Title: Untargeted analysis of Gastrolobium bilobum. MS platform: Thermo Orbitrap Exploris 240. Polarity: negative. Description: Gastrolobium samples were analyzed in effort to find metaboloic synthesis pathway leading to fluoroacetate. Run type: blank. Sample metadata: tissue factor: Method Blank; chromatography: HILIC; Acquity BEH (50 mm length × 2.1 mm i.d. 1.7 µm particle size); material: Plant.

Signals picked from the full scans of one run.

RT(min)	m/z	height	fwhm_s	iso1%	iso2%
0.90	294.8309	2.6e4	2	-	-
0.91	119.9470	1.1e5	23	-	-
0.91	63.9926	3.7e4	6	-	-
0.91	410.8649	3.1e4	5	-	-
0.91	135.0425	2.9e4	3	-	-
0.91	359.8670	2.8e4	6	-	-
0.91	160.0377	3.1e4	10	-	-
0.91	277.1842	3.0e4	1	-	-
0.91	412.1924	2.9e4	2	-	-
0.91	231.9376	8.1e4	1	-	-
0.92	210.8674	2.8e4	3	-	-
0.92	199.8050	2.6e4	7	-	-
0.92	390.8703	8.9e4	40	-	-
0.92	96.0203	3.2e4	2	-	-
0.92	82.0285	3.0e4	7	-	-
0.93	247.9600	1.1e5	38	-	-
0.93	231.9166	4.1e4	3	-	-
0.93	367.9066	2.6e4	1	-	-
0.93	84.9907	2.5e4	2	-	-
0.93	340.8368	3.6e4	8	-	-
0.93	190.8587	2.6e4	3	-	-
0.93	215.8767	6.6e4	4	-	-
0.93	236.9529	6.5e4	5	-	-
0.93	376.8127	3.4e4	5	-	-
0.93	281.9502	3.1e4	1	-	-
0.93	175.9419	2.9e4	5	-	-
0.93	112.9993	2.9e4	1	-	-
0.93	178.9035	2.6e4	3	-	-
0.94	145.0507	4.3e4	8	-	-
0.94	326.1877	3.6e4	4	-	-
0.94	143.8653	3.0e4	2	-	-
0.94	219.8454	2.6e4	3	-	-
0.94	227.0590	5.1e4	4	-	-
0.94	153.9000	3.6e4	2	-	-
0.95	449.1501	2.7e4	2	-	-
0.95	195.8552	3.1e4	7	-	-
0.95	117.9287	3.0e4	5	-	-
0.95	264.9345	5.0e4	10	-	-
0.95	98.9558	3.0e4	4	-	-
0.95	260.9163	2.5e4	2	-	-
0.96	66.0098	8.1e4	2	-	-
0.96	229.0013	3.0e4	1	-	-
0.96	227.0530	3.7e4	2	-	-
0.96	104.9538	2.8e4	6	-	-
0.96	148.9188	2.8e4	2	-	-
0.96	189.9402	2.7e4	2	-	-
0.97	341.8358	4.1e4	2	-	-
0.97	96.0203	3.4e4	3	-	-
0.97	147.9470	3.0e4	2	-	-
0.97	213.9373	2.9e4	1	-	-
0.97	352.8814	3.0e4	1	-	-
0.98	356.1719	3.6e4	4	-	-
0.98	208.9345	3.0e4	2	-	-
0.98	410.8648	4.2e4	11	-	-
0.98	417.8553	4.0e4	2	-	-
0.98	135.0426	3.6e4	3	-	-
0.98	292.8964	2.8e4	3	-	-
0.98	129.9758	1.6e5	51	-	-
0.99	248.9604	6.5e4	8	-	-
0.99	367.9065	2.9e4	3	-	-
0.99	372.8081	2.9e4	4	-	-
0.99	145.9269	2.9e4	2	-	-
0.99	135.9710	2.8e4	3	-	-
0.99	342.8773	7.5e4	12	-	-
0.99	316.8745	4.1e4	8	-	-
0.99	229.0013	3.3e4	2	-	-
0.99	228.9867	3.2e4	3	-	-
0.99	281.9502	3.0e4	2	-	-
1.00	148.9390	3.0e4	2	-	-
1.00	217.1193	3.0e4	5	-	-
1.00	294.9820	2.7e4	3	-	-
1.00	227.0599	4.6e4	2	-	-
1.00	148.9189	2.5e4	3	-	-
1.01	185.9112	3.0e4	2	-	-
1.01	199.8050	3.0e4	4	-	-
1.01	225.8975	2.9e4	2	-	-
1.01	80.0016	5.3e4	5	-	-
1.01	121.0394	3.8e4	3	-	-
1.01	102.9488	7.5e4	3	-	-
1.01	114.9898	2.8e4	2	-	-
1.01	143.9521	2.9e4	9	-	-
1.01	417.8547	2.9e4	1	-	-
1.01	291.2001	2.7e4	2	-	-
1.01	147.9470	2.6e4	3	-	-
1.02	165.8945	3.6e4	6	-	-
1.02	472.8342	3.4e4	1	-	-
1.02	158.9755	2.9e4	4	-	-
1.02	195.8552	3.7e4	6	-	-
1.02	307.8556	2.6e4	2	-	-
1.03	275.8796	3.4e4	5	-	-
1.03	213.0154	4.0e4	4	-	-
1.03	352.8815	3.2e4	1	-	-
1.03	63.9926	3.0e4	4	-	-
1.03	185.9474	4.3e4	7	-	-
1.03	267.8482	2.8e4	1	-	-
1.03	130.9366	3.4e4	2	-	-
1.03	265.8510	3.2e4	6	-	-
1.03	126.8810	2.6e4	5	-	-
1.04	265.1479	5.0e4	4	-	-
1.04	326.1877	4.9e4	5	-	-
1.04	168.8363	4.2e4	13	-	-
1.04	384.1609	3.5e4	5	-	-
1.04	203.0739	2.9e4	7	-	-
1.04	80.9169	3.5e4	4	-	-
1.04	82.0286	3.5e4	1	-	-
1.04	177.0923	2.7e4	1	-	-
1.04	294.9823	2.7e4	1	-	-
1.04	186.9342	4.6e4	7	-	-
1.04	210.9836	2.6e4	2	-	-
1.04	233.9365	1.1e5	49	-	-
1.04	339.2000	5.3e4	5	-	-
1.04	234.0344	4.6e4	11	-	-
1.04	331.9326	4.2e4	17	-	-
1.04	204.7915	3.7e4	4	-	-
1.04	187.8553	3.3e4	2	-	-
1.04	348.8592	2.9e4	1	-	-
1.04	98.9067	2.7e4	2	-	-
1.04	140.9861	2.6e4	3	-	-
1.05	213.7840	3.9e4	4	-	-
1.05	202.9289	3.0e4	2	-	-
1.05	199.0066	2.6e4	1	-	-
1.05	176.8173	8.0e4	3	-	-
1.05	206.7892	6.4e4	3	-	-
1.05	117.0193	3.2e4	2	-	-
1.05	78.9189	2.7e4	3	-	-
1.05	305.0126	2.0e5	5	-	-
1.05	237.0253	4.0e4	4	-	-
1.05	261.8924	3.6e4	10	-	-
1.05	316.8747	3.6e4	6	-	-
1.05	187.8554	3.4e4	1	-	-
1.05	276.9754	2.6e4	1	-	-
1.05	121.9441	2.8e4	1	-	-
1.05	297.1530	1.3e5	4	-	-
1.05	231.8106	5.4e4	4	-	-
1.05	129.0193	3.9e4	3	-	-
1.05	372.8080	2.7e4	2	-	-
1.06	226.9964	2.0e5	5	-	-
1.06	325.1844	1.8e5	5	-	-
1.06	180.8129	7.1e4	2	-	-
1.06	233.8083	6.7e4	4	-	-
1.06	173.0091	4.6e4	5	-	-
1.06	355.0095	5.3e4	4	-	-
1.06	99.0088	4.3e4	4	-	-
1.06	145.9418	3.0e4	3	-	-
1.06	298.1567	2.9e4	1	-	-
1.06	363.9730	3.8e4	4	-	-
1.06	396.1461	3.1e4	1	-	-
1.06	135.0425	3.0e4	5	-	-
1.07	178.8152	1.1e5	4	-	-
1.07	305.2157	3.7e4	4	-	-
1.07	236.0048	5.8e4	4	-	-
1.07	135.9710	3.2e4	4	-	-
1.07	185.8454	3.2e4	2	-	-
1.07	115.0036	3.1e4	5	-	-
1.07	121.0394	3.9e4	3	-	-
1.07	203.9368	3.7e4	4	-	-
1.07	226.8012	3.4e4	2	-	-
1.07	394.8909	3.2e4	7	-	-
1.07	188.8947	3.0e4	1	-	-
1.08	203.0739	3.0e4	3	-	-
1.08	101.9414	2.6e4	2	-	-
1.08	205.9233	3.1e4	2	-	-
1.08	326.9034	9.4e4	41	-	-
1.08	315.8934	3.0e4	4	-	-
1.08	261.8924	4.0e4	6	-	-
1.08	290.8537	2.7e4	3	-	-
1.09	68.9957	1.1e5	8	-	-
1.09	317.8305	3.8e4	4	-	-
1.09	281.9500	3.4e4	2	-	-
1.09	145.9309	2.9e4	15	-	-
1.09	126.8811	2.8e4	2	-	-
1.09	120.0316	1.8e5	3	-	-
1.09	145.0394	2.9e4	1	-	-
1.09	363.9730	2.7e4	1	-	-
1.09	170.8842	3.1e4	2	-	-
1.10	291.2001	6.2e4	4	-	-
1.10	277.1842	4.7e4	4	-	-
1.10	162.9869	3.5e4	10	-	-
1.10	68.0142	5.0e4	3	-	-
1.11	66.0098	1.0e5	1	-	-
1.11	79.0176	4.9e4	2	-	-
1.11	80.0016	4.6e4	2	-	-
1.11	404.8465	4.6e4	2	-	-
1.11	96.0203	3.5e4	2	-	-
1.11	338.8593	3.1e4	1	-	-
1.11	185.9473	3.5e4	2	-	-
1.11	240.8554	3.0e4	2	-	-
1.11	128.8781	2.5e4	2	-	-
1.11	203.0748	2.8e4	5	-	-
1.11	163.8395	3.2e4	6	-	-
1.11	115.9208	3.1e4	2	-	-
1.12	88.0040	6.7e4	11	-	-
1.12	326.8301	4.4e4	2	-	-
1.12	267.8743	3.5e4	3	-	-
1.12	117.0195	3.0e4	3	-	-
1.12	281.9498	3.0e4	1	-	-
1.12	142.9819	2.6e4	1	-	-
1.12	93.0206	1.4e5	4	-	-
1.12	472.8336	4.9e4	5	-	-
1.12	265.8510	3.3e4	5	-	-
1.12	183.8483	5.2e4	11	-	-
1.12	417.8549	3.9e4	5	-	-
1.12	145.9309	3.4e4	3	-	-
1.12	115.0036	3.1e4	1	-	-
1.12	213.0155	3.1e4	3	-	-
1.12	227.0583	6.8e4	6	-	-
1.12	262.9760	4.5e4	4	-	-
1.12	189.8533	4.3e4	2	-	-
1.12	195.8109	3.5e4	3	-	-
1.12	363.9727	3.4e4	2	-	-
1.13	214.8740	4.0e4	4	-	-
1.13	162.9779	3.7e4	14	-	-
1.13	290.8534	3.2e4	2	-	-
1.13	229.9011	3.6e4	1	-	-
1.13	213.9166	3.6e4	1	-	-
1.13	82.0285	2.9e4	2	-	-
1.13	121.0393	3.9e4	2	-	-
1.13	148.9702	3.2e4	6	-	-
1.13	269.1315	2.8e4	2	-	-
1.14	98.9068	3.5e4	4	-	-
1.14	449.1501	4.4e4	1	-	-
1.14	184.8897	2.7e4	3	-	-
1.14	424.7970	3.7e4	2	-	-
1.14	240.8554	2.8e4	1	-	-
1.14	129.0193	2.7e4	1	-	-
1.15	210.8673	8.6e4	9	-	-
1.15	227.0608	5.1e4	4	-	-
1.15	403.8315	3.2e4	2	-	-
1.15	159.8694	3.0e4	2	-	-
1.15	68.9957	9.5e4	2	-	-
1.15	226.9785	3.7e4	1	-	-
1.15	172.8305	3.1e4	3	-	-
1.15	163.8974	3.1e4	3	-	-
1.15	148.9188	3.7e4	6	-	-
1.15	242.8985	3.6e4	1	-	-
1.15	421.8365	3.3e4	3	-	-
1.16	189.8527	4.8e4	1	-	-
1.16	188.8877	2.7e4	4	-	-
1.16	200.0231	3.6e4	2	-	-
1.16	210.9836	3.1e4	4	-	-
1.16	128.9596	1.5e5	8	-	-
1.16	316.8745	2.7e4	1	-	-
1.16	229.9013	3.7e4	1	-	-
1.16	212.8642	3.2e4	4	-	-
1.16	199.0068	3.2e4	5	-	-
1.17	315.8336	3.5e4	2	-	-
1.17	306.0579	3.6e4	3	-	-
1.17	185.9472	3.2e4	2	-	-
1.17	486.7657	3.9e4	1	-	-
1.17	126.8810	3.6e4	1	-	-
1.17	192.8406	4.8e4	13	-	-
1.17	118.0159	4.3e4	1	-	-
1.17	162.9870	3.6e4	4	-	-
1.17	96.0203	3.2e4	2	-	-
1.17	163.8396	2.9e4	1	-	-
1.17	184.0324	2.6e4	1	-	-
1.17	121.0393	4.2e4	1	-	-
1.18	232.7637	2.7e4	1	-	-
1.18	325.8624	4.0e4	4	-	-
1.18	159.8693	3.5e4	2	-	-
1.18	226.9786	3.0e4	1	-	-
1.18	143.8652	1.4e5	20	-	-
1.18	185.8454	4.1e4	6	-	-
1.18	249.9420	2.9e4	1	-	-
1.18	324.8461	2.8e4	2	-	-
1.18	225.9780	5.1e4	16	-	-
1.18	261.8925	4.0e4	1	-	-
1.18	230.9984	3.8e4	10	-	-
1.18	240.8554	3.7e4	2	-	-
1.18	101.9338	3.3e4	1	-	-
1.18	203.0738	3.2e4	2	-	-
1.18	180.9190	3.1e4	4	-	-
1.18	191.8610	3.0e4	1	-	-
1.19	234.0344	3.2e4	2	-	-
1.19	403.8314	5.9e4	6	-	-
1.19	145.9498	3.2e4	1	-	-
1.19	203.9368	2.9e4	1	-	-
1.19	188.8947	9.8e4	9	-	-
1.19	195.9060	9.7e4	5	-	-
1.19	68.9958	9.9e4	2	-	-
1.19	201.9062	3.3e4	2	-	-
1.19	331.9327	2.8e4	1	-	-
1.20	166.9937	4.3e4	7	-	-
1.20	80.0016	3.8e4	4	-	-
1.20	265.8772	9.5e4	9	-	-
1.20	122.8944	5.3e4	7	-	-
1.20	205.9232	3.9e4	2	-	-
1.20	315.8333	4.5e4	2	-	-
1.20	162.8934	3.2e4	1	-	-
1.20	188.8615	1.6e5	23	-	-
1.20	144.9433	6.0e4	9	-	-
1.20	182.9195	4.1e4	1	-	-
1.21	213.9167	6.1e4	2	-	-
1.21	145.8623	2.6e4	1	-	-
1.21	124.8914	2.6e4	1	-	-
1.21	353.8489	7.0e4	5	-	-
1.21	68.9958	1.1e5	1	-	-
1.21	292.8962	7.7e4	6	-	-
1.21	170.8842	6.6e4	6	-	-
1.21	237.8863	4.4e4	5	-	-
1.21	202.9289	3.5e4	1	-	-
1.21	180.9189	4.0e4	5	-	-
1.21	356.8288	3.2e4	5	-	-
1.22	239.9035	1.7e5	5	-	-
1.22	168.8871	1.5e5	11	-	-
1.22	273.8912	3.0e4	1	-	-
1.22	213.8835	1.7e5	8	-	-
1.22	247.8923	5.0e4	6	-	-
1.22	247.9600	3.4e4	1	-	-
1.22	264.9473	3.2e4	3	-	-
1.22	215.8807	1.7e5	9	-	-
1.22	190.8586	1.1e5	17	-	-
1.22	163.9288	8.1e4	10	-	-
1.22	242.8991	3.9e4	4	-	-
1.22	325.8623	3.0e4	1	-	-
1.22	294.8306	2.6e4	2	-	-
1.23	228.9047	6.5e4	12	-	-
1.23	355.8494	2.9e4	2	-	-
1.23	217.8778	3.9e4	4	-	-
1.23	128.8781	3.3e4	1	-	-
1.23	206.9218	4.1e4	2	-	-
1.23	223.9117	3.1e4	2	-	-
1.23	372.8082	2.7e4	2	-	-
1.24	186.8641	6.4e4	3	-	-
1.24	57.9757	2.9e4	3	-	-
1.24	188.9331	1.4e5	13	-	-
1.24	145.9418	6.0e4	7	-	-
1.24	161.8758	5.2e4	8	-	-
1.24	218.8761	5.1e4	4	-	-
1.24	185.8454	3.5e4	3	-	-
1.24	146.0347	5.7e4	4	-	-
1.24	148.9188	4.8e4	6	-	-
1.24	166.9938	4.7e4	2	-	-
1.24	160.8928	3.3e4	4	-	-
1.24	209.9189	5.0e4	8	-	-
1.25	102.9488	1.5e5	18	-	-
1.25	182.9991	4.9e4	1	-	-
1.25	205.9233	3.4e4	1	-	-
1.25	328.8283	4.8e4	2	-	-
1.25	267.8743	4.2e4	5	-	-
1.25	161.8846	6.4e4	6	-	-
1.25	162.8935	4.8e4	3	-	-
1.25	240.8708	4.4e4	2	-	-
1.25	202.9288	3.5e4	1	-	-
1.25	177.9032	3.4e4	4	-	-
1.25	121.0394	4.5e4	1	-	-
1.25	159.8695	3.9e4	1	-	-
1.25	135.0425	3.4e4	1	-	-
1.25	162.9781	3.2e4	1	-	-
1.25	203.0743	3.1e4	2	-	-
1.26	251.0204	4.8e4	17	-	-
1.26	242.8993	3.5e4	1	-	-
1.26	68.9958	1.2e5	5	-	-
1.26	184.9929	5.8e4	12	-	-
1.26	264.9473	5.0e4	6	-	-
1.26	318.7375	3.7e4	6	-	-
1.26	182.9781	5.0e4	1	-	-
1.26	211.9145	2.6e4	1	-	-
1.27	192.9286	1.7e5	23	-	-
1.27	161.0456	3.2e4	3	-	-
1.27	223.9090	2.9e4	1	-	-
1.27	190.9241	2.8e4	1	-	-
1.27	79.0176	4.4e4	5	-	-
1.27	199.0067	3.5e4	2	-	-
1.27	144.9918	3.3e4	3	-	-
1.27	226.9092	1.2e5	11	-	-
1.27	189.8531	5.7e4	1	-	-
1.27	96.0203	4.4e4	3	-	-
1.27	188.9493	5.3e4	7	-	-
1.27	68.0142	4.5e4	14	-	-
1.27	210.8843	4.3e4	1	-	-
1.27	293.1761	3.7e4	2	-	-
1.27	398.7947	2.6e4	2	-	-
1.28	214.8737	5.3e4	4	-	-
1.28	195.8946	4.2e4	4	-	-
1.28	189.9315	1.7e5	16	-	-
1.28	188.8878	5.3e4	1	-	-
1.28	230.9985	4.8e4	1	-	-
1.28	260.9164	3.4e4	1	-	-
1.28	200.0230	3.0e4	2	-	-
1.28	163.9857	4.9e4	6	-	-
1.28	217.8657	2.8e4	1	-	-
1.28	185.8455	4.7e4	1	-	-
1.28	82.0284	3.4e4	1	-	-
1.28	221.8424	2.9e4	3	-	-
1.28	180.8128	2.6e4	1	-	-
1.29	338.8410	4.3e4	2	-	-
1.29	135.9710	3.1e4	2	-	-
1.29	390.8706	2.8e4	2	-	-
1.29	191.9321	7.7e4	4	-	-
1.29	171.9469	3.9e4	5	-	-
1.29	184.8898	3.7e4	4	-	-
1.29	203.0738	3.4e4	2	-	-
1.29	482.7893	9.6e4	9	-	-
1.29	146.9234	9.5e4	12	-	-
1.29	385.8452	6.6e4	13	-	-
1.29	162.9867	3.3e4	2	-	-
1.29	346.9785	3.1e4	3	-	-
1.30	362.8755	7.6e4	10	-	-
1.30	182.9197	4.0e4	4	-	-
